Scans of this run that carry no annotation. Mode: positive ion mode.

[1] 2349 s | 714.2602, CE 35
<230.879, 8>; <262.948, 7>; <311.249, 27>; <323.116, 11>; <341.189, 7>; <459.315, 9>; <465.938, 9>; <484.394, 6>; <499.538, 8>; <500.488, 6>; <528.269, 10>; <531.451, 6>; <537.594, 11>; <551.226, 10>; <575.603, 6>; <586.534, 8>; <600.434, 16>; <620.937, 10>; <632.319, 9>; <651.599, 7>; <677.825, 11>; <678.426, 21>; <679.063, 100>; <691.067, 8>; <693.498, 6>; <695.435, 9>; <696.500, 11>; <699.590, 13>

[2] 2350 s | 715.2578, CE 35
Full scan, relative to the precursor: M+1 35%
<251.195, 9>; <265.223, 3>; <291.208, 3>; <311.188, 28>; <312.090, 21>; <323.250, 19>; <324.315, 6>; <341.188, 8>; <342.256, 9>; <413.323, 2>; <457.475, 6>; <483.302, 2>; <515.198, 3>; <522.234, 4>; <539.439, 4>; <551.879, 3>; <642.043, 7>; <648.461, 3>; <652.165, 2>; <652.823, 3>; <677.840, 7>; <679.109, 100>; <680.092, 68>; <681.092, 11>; <684.856, 7>; <696.653, 6>; <697.899, 8>; <698.600, 4>

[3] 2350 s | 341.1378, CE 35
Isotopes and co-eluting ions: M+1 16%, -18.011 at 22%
<137.071, 32>; <147.109, 2>; <161.071, 9>; <175.047, 18>; <179.098, 3>; <187.061, 2>; <207.045, 5>; <217.075, 5>; <291.264, 4>; <297.201, 3>; <309.313, 5>; <311.217, 25>; <313.213, 3>; <323.207, 100>

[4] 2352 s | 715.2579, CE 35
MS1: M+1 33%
<279.236, 3>; <311.227, 23>; <312.257, 15>; <323.192, 23>; <324.313, 6>; <341.035, 20>; <341.982, 7>; <455.673, 2>; <529.322, 5>; <530.054, 4>; <553.390, 3>; <565.255, 4>; <567.304, 3>; <582.867, 3>; <635.527, 2>; <649.570, 5>; <671.421, 10>; <675.410, 4>; <677.713, 5>; <678.332, 3>; <679.087, 100>; <679.959, 55>; <681.398, 6>; <683.223, 3>; <688.447, 2>; <697.236, 10>; <698.454, 8>

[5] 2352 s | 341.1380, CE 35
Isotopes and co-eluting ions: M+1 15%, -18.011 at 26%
<136.997, 29>; <147.063, 3>; <160.896, 9>; <175.099, 20>; <179.079, 4>; <207.113, 5>; <217.083, 5>; <291.185, 4>; <309.158, 4>; <311.214, 20>; <313.255, 3>; <323.238, 100>

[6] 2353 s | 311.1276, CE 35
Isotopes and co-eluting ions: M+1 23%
<137.016, 5>; <160.992, 3>; <181.026, 4>; <187.154, 13>; <219.035, 2>; <247.165, 4>; <251.141, 12>; <279.144, 100>; <280.182, 2>; <281.122, 3>; <283.227, 3>; <293.108, 3>; <296.247, 15>

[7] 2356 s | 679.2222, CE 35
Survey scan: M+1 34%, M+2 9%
<271.171, 11>; <291.214, 8>; <292.221, 7>; <311.210, 27>; <312.262, 20>; <323.069, 14>; <324.382, 23>; <325.299, 10>; <341.020, 6>; <342.191, 10>; <369.135, 9>; <457.346, 11>; <475.303, 17>; <499.310, 7>; <500.979, 6>; <517.116, 7>; <519.308, 19>; <543.313, 20>; <548.336, 7>; <561.140, 7>; <616.404, 10>; <627.351, 8>; <644.525, 6>; <645.245, 21>; <650.163, 6>; <662.426, 10>; <663.386, 100>; <668.549, 11>

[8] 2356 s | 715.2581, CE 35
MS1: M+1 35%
<231.115, 6>; <251.092, 7>; <258.958, 5>; <279.312, 7>; <311.128, 56>; <312.223, 12>; <323.239, 11>; <324.242, 7>; <341.009, 34>; <342.050, 8>; <382.919, 10>; <517.456, 5>; <529.366, 18>; <540.084, 9>; <553.291, 12>; <557.596, 5>; <567.520, 5>; <582.659, 4>; <586.212, 4>; <623.141, 4>; <642.915, 19>; <666.026, 8>; <678.533, 21>; <679.367, 84>; <680.208, 100>; <681.297, 15>; <697.305, 9>; <698.349, 17>

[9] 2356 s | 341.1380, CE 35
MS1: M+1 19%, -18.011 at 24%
<137.061, 32>; <147.014, 2>; <161.039, 11>; <175.027, 16>; <178.993, 4>; <187.094, 2>; <207.129, 6>; <217.124, 5>; <291.208, 5>; <309.206, 4>; <311.163, 27>; <323.136, 100>

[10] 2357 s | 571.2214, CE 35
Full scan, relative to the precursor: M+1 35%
<178.115, 9>; <231.166, 18>; <236.190, 26>; <249.037, 14>; <305.269, 21>; <306.259, 13>; <351.211, 7>; <355.065, 10>; <365.403, 9>; <373.084, 10>; <376.847, 23>; <395.086, 29>; <407.024, 29>; <409.236, 16>; <437.157, 9>; <438.483, 6>; <440.973, 7>; <449.356, 15>; <473.546, 7>; <485.235, 44>; <507.312, 11>; <509.301, 20>; <510.304, 40>; <525.469, 20>; <527.235, 25>; <539.943, 11>; <553.213, 100>; <561.820, 9>

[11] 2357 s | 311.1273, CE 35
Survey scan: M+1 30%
<137.081, 5>; <161.069, 3>; <181.093, 4>; <187.044, 15>; <219.142, 2>; <247.200, 5>; <251.200, 13>; <279.127, 100>; <280.188, 2>; <281.209, 3>; <283.258, 4>; <293.199, 4>; <296.141, 15>

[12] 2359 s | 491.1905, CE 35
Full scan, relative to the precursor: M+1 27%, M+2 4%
<161.079, 89>; <163.066, 79>; <179.088, 9>; <187.097, 16>; <217.145, 19>; <311.041, 53>; <323.217, 68>; <324.329, 9>; <325.283, 13>; <329.129, 51>; <331.280, 7>; <335.209, 14>; <339.299, 9>; <341.184, 20>; <359.218, 9>; <361.192, 15>; <367.334, 7>; <391.435, 7>; <425.255, 12>; <427.399, 8>; <443.374, 8>; <454.656, 7>; <455.334, 44>; <461.376, 7>; <472.353, 32>; <473.358, 100>; <476.506, 8>; <482.251, 10>

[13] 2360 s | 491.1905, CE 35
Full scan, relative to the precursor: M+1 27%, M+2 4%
<161.155, 78>; <162.125, 37>; <163.041, 79>; <217.071, 34>; <274.794, 18>; <311.206, 32>; <312.054, 21>; <323.123, 63>; <324.099, 84>; <329.194, 33>; <329.928, 33>; <332.304, 24>; <341.253, 28>; <342.173, 37>; <361.078, 27>; <395.308, 21>; <408.314, 15>; <426.363, 22>; <427.064, 23>; <431.417, 17>; <437.415, 15>; <441.203, 15>; <455.309, 39>; <456.298, 69>; <473.180, 66>; <474.225, 100>; <483.046, 61>; <483.886, 26>

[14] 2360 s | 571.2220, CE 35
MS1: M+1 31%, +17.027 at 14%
<231.137, 20>; <235.070, 37>; <236.265, 23>; <303.275, 12>; <305.248, 25>; <306.167, 42>; <365.254, 25>; <376.829, 33>; <385.133, 12>; <389.276, 24>; <395.213, 31>; <406.988, 36>; <425.034, 14>; <439.415, 13>; <449.152, 16>; <480.809, 18>; <485.255, 29>; <509.662, 12>; <510.327, 42>; <511.435, 12>; <517.108, 15>; <524.333, 21>; <525.465, 18>; <526.418, 13>; <527.435, 38>; <535.132, 17>; <552.336, 15>; <553.287, 100>

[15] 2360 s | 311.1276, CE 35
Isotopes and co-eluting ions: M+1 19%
<136.983, 5>; <161.034, 3>; <180.980, 3>; <187.042, 13>; <247.089, 6>; <251.116, 12>; <279.134, 100>; <280.172, 3>; <281.078, 3>; <283.106, 4>; <293.203, 2>; <296.130, 15>

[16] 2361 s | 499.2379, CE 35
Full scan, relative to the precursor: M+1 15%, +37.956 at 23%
<154.079, 4>; <160.993, 9>; <234.851, 5>; <251.053, 7>; <259.284, 6>; <265.205, 4>; <284.991, 7>; <291.128, 4>; <337.333, 7>; <343.116, 8>; <351.267, 11>; <355.014, 7>; <367.305, 30>; <369.309, 15>; <377.319, 10>; <379.238, 5>; <387.857, 5>; <395.341, 4>; <411.836, 5>; <417.098, 5>; <427.240, 7>; <433.865, 5>; <435.336, 10>; <453.422, 5>; <463.238, 25>; <477.021, 6>; <481.190, 100>; <489.770, 12>

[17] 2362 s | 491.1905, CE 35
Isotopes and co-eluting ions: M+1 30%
<159.186, 6>; <161.045, 72>; <163.008, 90>; <175.135, 16>; <187.146, 13>; <199.115, 10>; <201.129, 10>; <217.082, 33>; <259.234, 11>; <291.148, 11>; <301.183, 12>; <311.189, 85>; <311.800, 6>; <323.233, 100>; <329.243, 15>; <337.007, 7>; <341.107, 46>; <343.229, 9>; <361.190, 15>; <383.260, 8>; <425.306, 18>; <437.235, 6>; <443.288, 16>; <446.483, 7>; <455.205, 59>; <472.258, 18>; <473.381, 83>; <481.455, 7>

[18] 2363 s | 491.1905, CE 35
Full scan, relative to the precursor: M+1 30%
<161.045, 75>; <162.069, 27>; <163.005, 96>; <164.067, 38>; <179.039, 11>; <187.057, 23>; <217.183, 27>; <259.174, 15>; <291.105, 20>; <301.230, 9>; <311.082, 58>; <312.206, 42>; <323.217, 100>; <324.219, 49>; <329.294, 12>; <330.164, 12>; <341.107, 51>; <342.249, 45>; <360.374, 12>; <361.120, 10>; <425.215, 20>; <426.204, 15>; <443.275, 11>; <444.231, 10>; <455.122, 30>; <456.307, 30>; <473.359, 71>; <474.364, 43>

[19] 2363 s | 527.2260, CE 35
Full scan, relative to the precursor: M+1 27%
<160.958, 10>; <187.024, 4>; <217.190, 4>; <278.977, 3>; <311.024, 7>; <323.140, 6>; <341.026, 33>; <342.031, 6>; <349.306, 8>; <351.287, 41>; <359.138, 6>; <365.368, 28>; <397.249, 4>; <429.168, 5>; <437.263, 4>; <452.993, 8>; <461.299, 8>; <462.505, 6>; <473.344, 13>; <481.331, 7>; <487.020, 3>; <490.570, 18>; <491.184, 100>; <492.153, 16>; <504.726, 4>; <508.292, 4>; <509.178, 38>; <518.622, 4>

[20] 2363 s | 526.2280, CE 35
<160.985, 3>; <169.133, 3>; <187.020, 5>; <197.048, 3>; <245.205, 3>; <310.990, 3>; <319.213, 2>; <323.299, 14>; <340.423, 3>; <341.137, 23>; <348.916, 2>; <363.249, 6>; <364.320, 9>; <373.685, 3>; <407.286, 5>; <449.905, 4>; <455.384, 3>; <473.360, 5>; <479.171, 2>; <489.938, 9>; <490.569, 17>; <491.186, 100>; <494.284, 3>; <508.333, 9>; <515.282, 3>; <517.545, 3>

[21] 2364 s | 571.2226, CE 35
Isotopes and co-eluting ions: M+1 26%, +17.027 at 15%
<231.166, 29>; <253.825, 8>; <281.194, 9>; <305.278, 17>; <311.208, 12>; <323.186, 17>; <335.306, 8>; <341.170, 17>; <359.242, 21>; <363.298, 8>; <377.020, 100>; <389.153, 15>; <395.040, 34>; <406.933, 16>; <423.296, 10>; <424.841, 28>; <433.193, 17>; <440.465, 9>; <449.338, 28>; <465.274, 15>; <484.968, 19>; <510.958, 17>; <525.635, 15>; <535.268, 9>; <539.554, 10>; <550.140, 8>; <552.614, 39>; <553.315, 60>

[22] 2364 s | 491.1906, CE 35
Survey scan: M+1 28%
<161.066, 81>; <163.018, 98>; <175.078, 21>; <179.062, 13>; <187.011, 26>; <191.062, 5>; <216.971, 25>; <291.230, 19>; <295.055, 12>; <301.241, 8>; <309.195, 7>; <311.251, 62>; <319.068, 6>; <321.200, 6>; <323.183, 100>; <325.257, 13>; <329.159, 8>; <341.238, 63>; <347.202, 5>; <383.240, 8>; <407.200, 9>; <417.318, 8>; <425.320, 21>; <437.218, 13>; <443.236, 13>; <455.309, 69>; <472.444, 18>; <473.321, 76>

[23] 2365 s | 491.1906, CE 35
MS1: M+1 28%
<161.068, 91>; <162.124, 9>; <162.998, 100>; <164.081, 19>; <175.040, 22>; <179.018, 7>; <187.048, 20>; <188.034, 8>; <199.028, 6>; <217.058, 34>; <291.275, 13>; <311.150, 85>; <312.202, 23>; <323.224, 69>; <324.270, 32>; <329.207, 11>; <341.149, 63>; <342.247, 17>; <353.252, 8>; <358.903, 15>; <399.194, 6>; <437.337, 9>; <443.226, 9>; <444.115, 6>; <455.304, 29>; <456.311, 15>; <473.164, 47>; <474.233, 19>

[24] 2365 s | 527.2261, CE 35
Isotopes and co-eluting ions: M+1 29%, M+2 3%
<162.997, 3>; <311.299, 4>; <322.996, 10>; <333.291, 2>; <335.037, 3>; <341.093, 37>; <342.070, 3>; <345.156, 5>; <347.187, 6>; <349.186, 6>; <351.264, 32>; <358.927, 5>; <363.188, 8>; <364.221, 5>; <365.319, 39>; <387.449, 3>; <394.130, 3>; <441.329, 4>; <473.182, 7>; <477.823, 3>; <479.330, 5>; <481.297, 7>; <490.344, 12>; <491.031, 100>; <491.989, 32>; <496.693, 3>; <508.347, 5>; <509.314, 38>

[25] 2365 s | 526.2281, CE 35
<160.988, 2>; <169.161, 4>; <187.136, 4>; <310.823, 5>; <323.295, 9>; <338.984, 2>; <341.243, 20>; <358.149, 2>; <359.208, 4>; <364.315, 4>; <394.225, 2>; <473.028, 5>; <490.959, 100>; <507.335, 7>; <508.199, 12>; <512.552, 2>; <517.248, 2>

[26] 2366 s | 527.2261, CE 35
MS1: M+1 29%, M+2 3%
<163.145, 11>; <246.187, 9>; <311.171, 10>; <323.306, 12>; <351.109, 49>; <352.156, 42>; <365.411, 48>; <366.332, 10>; <397.874, 18>; <406.799, 10>; <410.306, 11>; <415.137, 26>; <439.801, 15>; <445.670, 11>; <452.860, 25>; <462.145, 33>; <484.395, 17>; <487.210, 19>; <489.467, 12>; <490.787, 13>; <491.915, 100>; <492.791, 25>; <493.428, 11>; <504.488, 10>; <507.085, 11>; <509.361, 47>; <510.320, 45>; <515.813, 10>

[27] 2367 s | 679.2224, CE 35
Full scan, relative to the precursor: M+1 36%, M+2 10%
<201.197, 3>; <219.105, 4>; <231.245, 3>; <251.240, 12>; <279.201, 10>; <291.250, 15>; <295.292, 2>; <311.199, 89>; <323.249, 100>; <325.209, 3>; <341.153, 23>; <473.155, 3>; <574.437, 3>; <660.420, 5>; <661.504, 7>

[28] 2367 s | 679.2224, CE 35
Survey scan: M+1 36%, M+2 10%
<203.079, 4>; <217.082, 5>; <218.051, 4>; <219.174, 3>; <231.267, 4>; <251.249, 11>; <279.331, 9>; <291.151, 23>; <311.194, 100>; <312.155, 10>; <313.268, 4>; <323.150, 83>; <324.177, 10>; <341.062, 45>; <341.994, 6>; <377.280, 4>; <413.184, 4>; <419.202, 4>; <489.205, 3>; <521.109, 6>; <575.236, 4>; <600.644, 3>; <613.853, 6>; <635.421, 8>; <661.346, 11>; <662.445, 6>; <664.879, 4>; <669.250, 5>

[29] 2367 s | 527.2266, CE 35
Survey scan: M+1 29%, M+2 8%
<160.979, 3>; <186.869, 3>; <311.170, 4>; <323.237, 7>; <327.292, 3>; <339.689, 3>; <341.084, 24>; <342.307, 5>; <347.194, 4>; <349.118, 6>; <351.233, 46>; <358.940, 4>; <363.292, 16>; <365.364, 42>; <393.177, 3>; <405.298, 3>; <447.063, 4>; <453.387, 4>; <455.322, 3>; <456.092, 3>; <473.236, 3>; <483.529, 4>; <491.032, 100>; <492.021, 22>; <496.719, 4>; <508.197, 12>; <509.325, 32>; <518.028, 3>

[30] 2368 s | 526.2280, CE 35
<160.987, 3>; <187.022, 3>; <311.029, 5>; <323.372, 9>; <341.109, 23>; <358.976, 8>; <363.380, 5>; <364.331, 2>; <455.310, 4>; <473.383, 9>; <489.406, 3>; <490.899, 100>; <507.578, 5>; <508.366, 3>

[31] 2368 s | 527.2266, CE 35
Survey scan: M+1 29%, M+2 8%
<341.315, 21>; <347.332, 12>; <351.226, 34>; <352.289, 24>; <363.243, 17>; <365.267, 100>; <366.217, 25>; <398.394, 9>; <415.129, 10>; <438.475, 8>; <453.262, 33>; <462.373, 28>; <463.355, 9>; <475.154, 10>; <481.088, 8>; <487.114, 55>; <491.799, 60>; <492.450, 10>; <497.358, 9>; <498.242, 12>; <499.051, 8>; <504.109, 11>; <505.279, 9>; <509.558, 37>; <510.318, 21>; <511.349, 17>; <515.750, 13>; <519.123, 14>

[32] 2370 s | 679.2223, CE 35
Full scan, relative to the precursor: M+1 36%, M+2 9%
<199.110, 3>; <216.938, 3>; <219.067, 3>; <231.151, 5>; <244.873, 2>; <251.097, 11>; <263.181, 3>; <276.155, 2>; <279.201, 13>; <291.203, 18>; <295.236, 2>; <311.267, 85>; <323.253, 100>; <340.343, 3>; <341.196, 28>; <347.301, 2>; <437.408, 4>; <515.958, 2>; <591.410, 3>; <598.459, 3>; <603.622, 3>; <612.797, 3>; <620.944, 3>; <633.700, 3>; <634.463, 2>; <656.581, 2>; <660.394, 5>; <661.433, 9>

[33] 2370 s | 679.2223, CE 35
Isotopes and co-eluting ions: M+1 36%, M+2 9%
<231.124, 8>; <248.255, 10>; <251.227, 15>; <259.979, 6>; <264.143, 6>; <280.061, 14>; <291.164, 8>; <292.199, 6>; <295.262, 6>; <311.211, 40>; <312.253, 19>; <323.246, 100>; <324.208, 30>; <341.043, 57>; <342.193, 9>; <353.133, 5>; <397.238, 6>; <481.439, 11>; <489.389, 5>; <503.362, 14>; <548.066, 8>; <550.009, 9>; <603.408, 7>; <636.002, 11>; <652.295, 7>; <653.837, 30>; <654.480, 15>; <661.721, 15>

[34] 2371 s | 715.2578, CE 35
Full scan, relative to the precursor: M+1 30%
<251.195, 5>; <279.142, 4>; <311.170, 54>; <323.129, 27>; <340.970, 24>; <342.029, 5>; <356.075, 3>; <373.281, 3>; <421.420, 8>; <455.216, 8>; <457.393, 5>; <501.714, 4>; <537.248, 7>; <561.638, 4>; <566.434, 3>; <567.289, 8>; <577.214, 3>; <581.410, 4>; <582.230, 5>; <583.633, 7>; <664.883, 3>; <669.618, 3>; <671.467, 5>; <678.399, 27>; <679.070, 100>; <680.210, 23>; <683.917, 4>; <697.234, 12>

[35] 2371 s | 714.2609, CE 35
<201.072, 4>; <247.743, 5>; <311.018, 28>; <322.981, 5>; <415.258, 4>; <456.344, 8>; <495.580, 4>; <505.210, 6>; <516.703, 12>; <517.538, 4>; <525.807, 4>; <537.151, 5>; <538.596, 12>; <551.165, 13>; <567.365, 5>; <581.953, 11>; <649.567, 7>; <652.362, 10>; <660.627, 4>; <664.787, 20>; <667.226, 7>; <677.428, 8>; <679.097, 100>; <681.389, 5>; <684.940, 11>; <695.478, 21>; <696.544, 17>; <698.440, 4>

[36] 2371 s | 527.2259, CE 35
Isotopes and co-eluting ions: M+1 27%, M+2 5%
<245.114, 12>; <291.214, 16>; <324.655, 14>; <341.917, 18>; <351.291, 60>; <352.259, 15>; <362.872, 38>; <365.375, 100>; <366.213, 32>; <387.093, 14>; <397.252, 15>; <415.297, 18>; <433.001, 13>; <445.002, 14>; <453.189, 25>; <455.320, 13>; <462.260, 40>; <471.051, 12>; <473.278, 20>; <474.270, 11>; <483.424, 12>; <487.147, 33>; <491.344, 35>; <492.220, 59>; <493.149, 21>; <509.444, 60>; <510.509, 32>; <519.123, 17>

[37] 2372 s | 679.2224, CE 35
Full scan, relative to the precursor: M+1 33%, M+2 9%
<203.114, 4>; <217.125, 9>; <247.047, 3>; <251.117, 5>; <279.122, 9>; <291.290, 10>; <311.091, 83>; <323.224, 100>; <325.278, 5>; <341.068, 38>; <473.351, 6>; <477.260, 4>; <499.285, 3>; <503.164, 5>; <510.497, 6>; <547.362, 3>; <549.503, 4>; <555.901, 7>; <573.613, 3>; <604.377, 6>; <616.736, 3>; <618.663, 4>; <624.534, 4>; <634.515, 8>; <643.538, 4>; <660.430, 10>; <661.300, 20>; <669.192, 6>

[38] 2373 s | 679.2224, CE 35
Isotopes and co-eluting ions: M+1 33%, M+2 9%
<235.105, 13>; <251.096, 15>; <263.134, 8>; <279.291, 12>; <291.194, 46>; <292.100, 23>; <311.222, 88>; <312.333, 34>; <323.286, 100>; <324.306, 40>; <341.253, 67>; <342.277, 8>; <406.064, 9>; <445.842, 13>; <471.572, 8>; <517.954, 15>; <559.348, 8>; <597.464, 12>; <603.468, 38>; <617.123, 10>; <618.192, 10>; <625.466, 7>; <628.921, 22>; <635.346, 9>; <647.716, 10>; <661.534, 52>; <662.361, 29>; <663.520, 8>

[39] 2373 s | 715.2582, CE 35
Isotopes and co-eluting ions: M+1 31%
<219.112, 8>; <280.182, 6>; <311.307, 51>; <321.216, 6>; <324.163, 8>; <336.992, 7>; <340.881, 27>; <342.097, 9>; <373.230, 16>; <457.406, 6>; <459.397, 6>; <463.331, 7>; <472.664, 7>; <535.472, 7>; <538.454, 7>; <566.691, 15>; <567.483, 9>; <584.445, 9>; <592.356, 8>; <605.534, 6>; <655.431, 7>; <667.383, 30>; <679.079, 100>; <680.015, 14>; <692.499, 8>; <696.289, 19>; <697.315, 17>; <698.353, 10>

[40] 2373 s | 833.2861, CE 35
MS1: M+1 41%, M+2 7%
<273.046, 39>; <356.217, 32>; <439.396, 22>; <471.350, 14>; <489.240, 21>; <519.317, 15>; <534.143, 25>; <545.095, 42>; <549.005, 31>; <562.202, 37>; <606.555, 16>; <607.272, 13>; <653.793, 26>; <661.761, 17>; <670.852, 22>; <672.994, 36>; <675.526, 22>; <693.785, 62>; <700.150, 12>; <701.376, 45>; <747.065, 30>; <757.275, 12>; <768.363, 13>; <776.728, 52>; <802.585, 51>; <806.390, 100>; <814.812, 60>; <815.782, 26>

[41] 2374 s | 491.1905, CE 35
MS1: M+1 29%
<161.108, 12>; <163.059, 9>; <164.089, 6>; <218.095, 5>; <241.133, 6>; <281.287, 7>; <310.799, 8>; <312.148, 8>; <313.356, 6>; <324.121, 14>; <325.267, 17>; <331.207, 28>; <341.987, 6>; <342.941, 12>; <345.278, 16>; <363.279, 10>; <407.249, 7>; <411.169, 9>; <417.211, 12>; <429.282, 13>; <438.467, 5>; <439.299, 10>; <445.188, 6>; <449.319, 7>; <457.226, 20>; <463.381, 7>; <474.306, 16>; <475.190, 100>

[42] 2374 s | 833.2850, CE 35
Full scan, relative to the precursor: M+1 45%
<355.433, 61>; <387.290, 19>; <408.255, 34>; <417.423, 22>; <483.588, 19>; <487.172, 30>; <490.132, 31>; <492.259, 26>; <551.686, 23>; <560.155, 26>; <567.089, 100>; <617.527, 88>; <656.886, 36>; <665.467, 18>; <670.404, 57>; <671.214, 69>; <683.664, 35>; <703.292, 39>; <747.424, 21>; <763.319, 81>; <773.729, 48>; <783.259, 22>; <787.529, 23>; <791.050, 58>; <803.685, 70>; <812.170, 96>; <814.521, 67>; <815.653, 92>

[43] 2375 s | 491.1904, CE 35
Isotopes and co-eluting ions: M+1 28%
<161.054, 19>; <162.047, 9>; <163.032, 28>; <164.009, 11>; <230.809, 8>; <281.240, 8>; <289.214, 10>; <310.992, 14>; <312.265, 22>; <313.168, 14>; <317.264, 9>; <323.287, 16>; <331.179, 13>; <342.232, 14>; <343.215, 12>; <345.326, 17>; <363.145, 15>; <388.981, 8>; <409.170, 9>; <417.381, 10>; <419.090, 11>; <426.292, 12>; <439.721, 11>; <447.421, 11>; <456.266, 10>; <457.223, 21>; <474.165, 25>; <475.340, 100>

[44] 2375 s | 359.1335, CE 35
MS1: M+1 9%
<131.011, 3>; <137.003, 10>; <150.982, 3>; <160.891, 2>; <163.047, 7>; <169.072, 3>; <179.119, 4>; <187.059, 6>; <193.121, 3>; <205.078, 3>; <217.093, 3>; <235.005, 4>; <245.204, 4>; <259.289, 4>; <291.151, 7>; <297.254, 5>; <311.100, 10>; <313.191, 32>; <323.120, 12>; <328.266, 2>; <329.166, 4>; <341.024, 100>

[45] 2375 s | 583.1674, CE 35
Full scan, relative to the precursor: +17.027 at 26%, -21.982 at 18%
<190.112, 13>; <227.075, 11>; <311.289, 14>; <329.163, 8>; <332.956, 8>; <341.184, 13>; <398.278, 8>; <402.493, 9>; <403.470, 13>; <421.070, 16>; <425.968, 9>; <429.274, 11>; <436.768, 12>; <449.352, 12>; <451.445, 21>; <459.158, 8>; <467.992, 10>; <477.468, 22>; <489.429, 10>; <491.253, 13>; <517.613, 34>; <521.062, 23>; <526.178, 10>; <533.792, 13>; <564.463, 70>; <565.447, 100>; <571.777, 12>; <573.978, 15>

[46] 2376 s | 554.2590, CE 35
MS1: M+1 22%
<161.146, 20>; <163.037, 7>; <175.030, 4>; <179.047, 6>; <187.102, 12>; <211.192, 6>; <217.152, 12>; <229.154, 4>; <279.205, 5>; <309.244, 5>; <311.204, 63>; <323.241, 45>; <327.063, 10>; <338.868, 5>; <341.167, 100>; <358.849, 18>; <378.105, 13>; <391.244, 4>; <398.294, 4>; <422.498, 5>; <437.191, 6>; <443.015, 4>; <455.334, 5>; <473.139, 29>; <491.214, 91>; <536.076, 31>; <537.311, 6>; <544.975, 4>

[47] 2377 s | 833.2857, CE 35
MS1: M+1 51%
<251.051, 29>; <287.261, 12>; <313.356, 13>; <355.270, 25>; <415.006, 21>; <514.908, 22>; <517.217, 37>; <532.572, 52>; <567.263, 15>; <575.261, 12>; <577.363, 38>; <584.259, 36>; <593.416, 14>; <607.310, 20>; <663.983, 33>; <700.306, 13>; <701.451, 28>; <739.714, 100>; <753.924, 22>; <755.560, 17>; <769.196, 12>; <773.498, 16>; <790.717, 35>; <792.440, 27>; <800.611, 71>; <802.637, 38>; <814.447, 25>; <815.257, 91>

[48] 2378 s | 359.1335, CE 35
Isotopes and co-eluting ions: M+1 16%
<131.001, 5>; <137.066, 9>; <150.949, 5>; <161.162, 2>; <163.015, 8>; <169.054, 5>; <175.128, 4>; <179.147, 5>; <187.143, 8>; <193.154, 4>; <204.978, 3>; <217.081, 2>; <235.080, 4>; <245.048, 5>; <259.220, 3>; <279.233, 2>; <291.066, 12>; <296.239, 4>; <297.272, 9>; <309.134, 3>; <311.317, 11>; <312.978, 55>; <314.218, 4>; <323.253, 15>; <328.926, 5>; <340.409, 19>; <341.141, 100>; <350.157, 2>

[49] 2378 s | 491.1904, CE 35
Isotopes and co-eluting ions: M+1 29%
<162.016, 19>; <163.212, 21>; <164.139, 11>; <176.075, 7>; <202.994, 6>; <216.878, 11>; <229.162, 9>; <245.066, 16>; <292.325, 10>; <311.119, 17>; <315.172, 7>; <323.815, 15>; <329.181, 7>; <331.143, 6>; <342.378, 11>; <343.272, 9>; <345.209, 15>; <363.205, 16>; <380.281, 12>; <423.418, 9>; <428.464, 7>; <439.274, 7>; <445.232, 13>; <447.502, 7>; <456.290, 8>; <457.342, 13>; <474.066, 10>; <475.221, 100>

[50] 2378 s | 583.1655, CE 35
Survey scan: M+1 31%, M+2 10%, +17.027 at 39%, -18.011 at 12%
<227.120, 7>; <247.128, 6>; <312.993, 8>; <329.192, 6>; <355.243, 10>; <373.297, 8>; <403.276, 16>; <421.316, 8>; <443.434, 21>; <449.018, 7>; <451.306, 8>; <459.402, 8>; <460.502, 7>; <471.882, 9>; <479.348, 8>; <488.102, 6>; <491.103, 12>; <513.499, 10>; <518.420, 6>; <528.670, 8>; <537.175, 11>; <538.501, 8>; <544.240, 9>; <547.202, 6>; <551.234, 11>; <565.144, 100>; <568.366, 20>; <574.850, 8>

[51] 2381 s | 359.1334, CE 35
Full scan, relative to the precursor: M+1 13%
<130.959, 3>; <137.054, 13>; <151.077, 5>; <160.936, 3>; <163.075, 7>; <169.011, 6>; <175.043, 5>; <179.088, 7>; <187.040, 9>; <193.099, 3>; <205.163, 2>; <217.188, 5>; <235.077, 6>; <245.166, 8>; <259.174, 3>; <279.234, 5>; <291.177, 12>; <296.212, 4>; <297.122, 5>; <298.833, 2>; <311.128, 12>; <313.016, 62>; <314.239, 5>; <323.151, 16>; <329.255, 7>; <341.229, 100>

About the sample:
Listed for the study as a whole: Petroselinum crispum, blank sample
Mass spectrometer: LTQ-FT (Thermo Fisher Scientific)
This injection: treatment: cultivation shelf grown, 15N labeled; tissue: root; organism: Petroselinum crispum; cultivar: Paramount
Dataset: LC-MS analysis of parsley
